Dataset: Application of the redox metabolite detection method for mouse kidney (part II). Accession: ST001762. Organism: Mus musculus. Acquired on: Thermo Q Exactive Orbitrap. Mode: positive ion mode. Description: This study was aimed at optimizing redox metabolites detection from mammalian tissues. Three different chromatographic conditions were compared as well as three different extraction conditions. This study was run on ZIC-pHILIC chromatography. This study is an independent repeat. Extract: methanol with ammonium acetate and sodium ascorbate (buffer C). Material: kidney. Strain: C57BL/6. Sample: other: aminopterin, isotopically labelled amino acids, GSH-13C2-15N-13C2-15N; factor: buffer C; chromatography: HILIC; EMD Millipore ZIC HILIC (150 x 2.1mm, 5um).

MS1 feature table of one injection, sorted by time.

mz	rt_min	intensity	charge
506.007	11.13	1.4e5	-
291.118	11.13	1.1e5	-
206.066	11.13	1.0e5	-
82.014	11.13	1.0e5	-
128.107	11.13	1.0e5	-
296.097	11.13	9.9e4	-
746.634	11.13	9.7e4	-
97.029	11.13	8.8e4	-
464.024	11.13	7.6e4	-
304.175	11.13	7.0e4	-
402.077	11.13	6.6e4	-
727.124	11.17	3.6e5	-
305.182	11.17	3.2e5	-
616.052	11.17	1.9e5	-
749.105	11.17	1.7e5	-
721.171	11.17	1.7e5	-
538.084	11.17	1.6e5	-
402.021	11.17	1.3e5	-
505.085	11.17	1.3e5	-
715.220	11.17	1.3e5	-
448.167	11.17	1.2e5	-
132.102	11.17	7.8e4	-
436.342	11.17	7.8e4	-
334.124	11.20	6.9e5	-
152.056	11.20	6.3e5	-
296.043	11.20	3.5e5	-
97.991	11.20	3.2e5	-
347.167	11.20	2.7e5	-
442.043	11.20	2.1e5	-
290.145	11.20	1.9e5	-
247.165	11.20	1.3e5	-
206.158	11.20	1.2e5	-
408.029	11.20	9.3e4	-
150.112	11.20	8.9e4	-
205.086	11.20	7.5e4	-
169.122	11.20	6.8e4	-
105.104	11.24	6.1e5	-
689.127	11.24	4.0e5	-
746.386	11.24	3.8e5	-
746.470	11.24	3.1e5	-
766.065	11.24	3.1e5	1
348.140	11.24	2.8e5	-
234.144	11.24	1.8e5	-
392.166	11.24	1.7e5	-
208.045	11.24	1.7e5	-
225.016	11.24	1.5e5	-
746.136	11.24	1.4e5	-
401.119	11.24	1.2e5	-
227.115	11.24	1.0e5	-
82.675	11.24	9.9e4	-
187.000	11.28	5.5e5	-
283.019	11.28	2.5e5	-
278.063	11.28	2.0e5	-
261.155	11.28	2.0e5	-
318.025	11.28	1.9e5	-
277.117	11.28	1.7e5	-
243.026	11.28	1.6e5	-
301.079	11.28	1.6e5	-
208.982	11.28	1.3e5	-
190.035	11.28	1.2e5	-
178.131	11.28	9.2e4	-
86.060	11.28	9.0e4	-
353.121	11.28	7.1e4	-
336.140	11.28	6.4e4	-
309.165	11.31	7.3e5	1
320.109	11.31	4.4e5	-
399.224	11.31	2.5e5	-
235.129	11.31	2.4e5	-
148.114	11.31	1.8e5	-
298.052	11.31	1.7e5	-
606.132	11.31	1.6e5	-
104.115	11.31	1.5e5	-
746.553	11.31	1.4e5	-
352.117	11.31	1.4e5	-
140.995	11.31	1.1e5	-
127.039	11.31	9.4e4	-
117.091	11.31	7.1e4	-
421.322	11.31	6.4e4	-
483.015	11.35	5.7e5	1
104.135	11.35	3.8e5	-
746.302	11.35	2.9e5	-
465.052	11.35	2.5e5	-
342.091	11.35	1.8e5	-
124.059	11.35	1.6e5	-
669.162	11.35	1.6e5	-
306.129	11.35	1.6e5	-
315.058	11.35	1.5e5	-
226.180	11.35	9.5e4	-
102.091	11.35	8.3e4	-
403.233	11.35	6.4e4	-
119.086	11.39	6.2e5	-
385.208	11.39	2.8e5	-
106.113	11.39	2.1e5	-
471.059	11.39	1.7e5	-
372.069	11.39	1.1e5	-
541.152	11.39	7.0e4	-
294.227	11.39	6.6e4	-
145.097	11.42	5.1e5	-
156.077	11.42	4.3e5	-
507.123	11.42	3.8e5	-
104.112	11.42	3.7e5	-
128.071	11.42	3.3e5	-
228.196	11.42	2.6e5	-
495.060	11.42	2.3e5	-
746.220	11.42	2.1e5	-
321.051	11.42	2.1e5	-
689.207	11.42	1.5e5	-
281.030	11.42	1.3e5	-
343.033	11.42	1.2e5	-
346.126	11.42	9.9e4	-
384.093	11.42	9.9e4	-
307.125	11.42	9.0e4	-
529.105	11.42	8.4e4	-
322.048	11.42	7.8e4	-
100.076	11.42	6.5e4	-
206.066	11.42	5.7e4	-
263.087	11.46	3.6e5	-
123.040	11.46	2.6e5	-
116.071	11.46	1.7e5	-
537.099	11.46	1.7e5	-
104.113	11.46	1.6e5	-
689.125	11.46	1.6e5	-
249.144	11.46	1.5e5	-
688.818	11.46	1.4e5	-
416.203	11.46	1.1e5	-
164.008	11.46	1.0e5	-
371.077	11.46	7.7e4	-
378.998	11.46	7.5e4	-
290.134	11.46	7.4e4	-
244.071	11.46	7.3e4	-
215.158	11.46	6.2e4	-
392.287	11.46	5.8e4	-
233.124	11.49	7.6e5	-
192.050	11.49	7.5e5	-
287.038	11.49	2.6e5	-
306.093	11.49	1.6e5	-
553.170	11.49	1.3e5	-
389.068	11.49	1.2e5	-
328.075	11.49	1.0e5	-
297.122	11.49	9.4e4	-
402.162	11.49	8.9e4	-
240.142	11.49	8.5e4	-
309.020	11.49	6.0e4	-
177.091	11.49	5.5e4	-
333.084	11.53	5.2e5	-
332.109	11.53	3.6e5	-
405.127	11.53	2.2e5	-
385.015	11.53	2.0e5	-
266.059	11.53	1.4e5	-
177.087	11.53	1.2e5	-
246.001	11.53	1.2e5	-
301.150	11.53	1.0e5	-
290.098	11.53	9.7e4	-
249.071	11.53	8.0e4	-
355.066	11.53	7.0e4	-
205.086	11.53	6.4e4	-
335.156	11.53	5.9e4	-
262.139	11.57	6.5e5	1
191.103	11.57	6.4e5	1
287.135	11.57	4.4e5	1
261.037	11.57	4.2e5	-
146.165	11.57	2.2e5	-
269.116	11.57	2.1e5	-
225.072	11.57	2.1e5	-
307.161	11.57	1.6e5	-
355.019	11.57	1.5e5	-
314.095	11.57	1.3e5	-
232.043	11.57	1.0e5	-
350.119	11.57	9.6e4	-
336.140	11.57	6.9e4	-
403.233	11.57	6.0e4	-
115.123	11.57	5.8e4	-
115.095	11.57	5.3e4	-
214.032	11.57	5.3e4	-
159.149	11.57	5.2e4	-
265.111	11.60	4.5e5	-
290.146	11.60	3.8e5	-
364.099	11.60	2.6e5	1
688.971	11.60	1.5e5	-
365.160	11.60	1.1e5	-
213.084	11.60	1.0e5	-
238.099	11.60	6.5e4	-
101.060	11.60	5.9e4	-
300.192	11.60	5.7e4	-
122.071	11.60	5.5e4	-
323.145	11.64	7.3e5	1
255.008	11.64	8.1e4	-
436.342	11.64	6.8e4	-
304.161	11.68	2.9e5	-
156.948	11.68	1.7e5	-
195.025	11.68	1.5e5	-
132.102	11.68	1.4e5	-
746.637	11.68	9.5e4	-
168.990	11.68	8.0e4	-
211.003	11.68	7.1e4	-
266.115	11.68	6.2e4	-
254.925	11.68	6.0e4	-
150.931	11.71	6.8e4	-
590.090	11.75	2.2e5	-
366.067	11.75	1.7e5	-
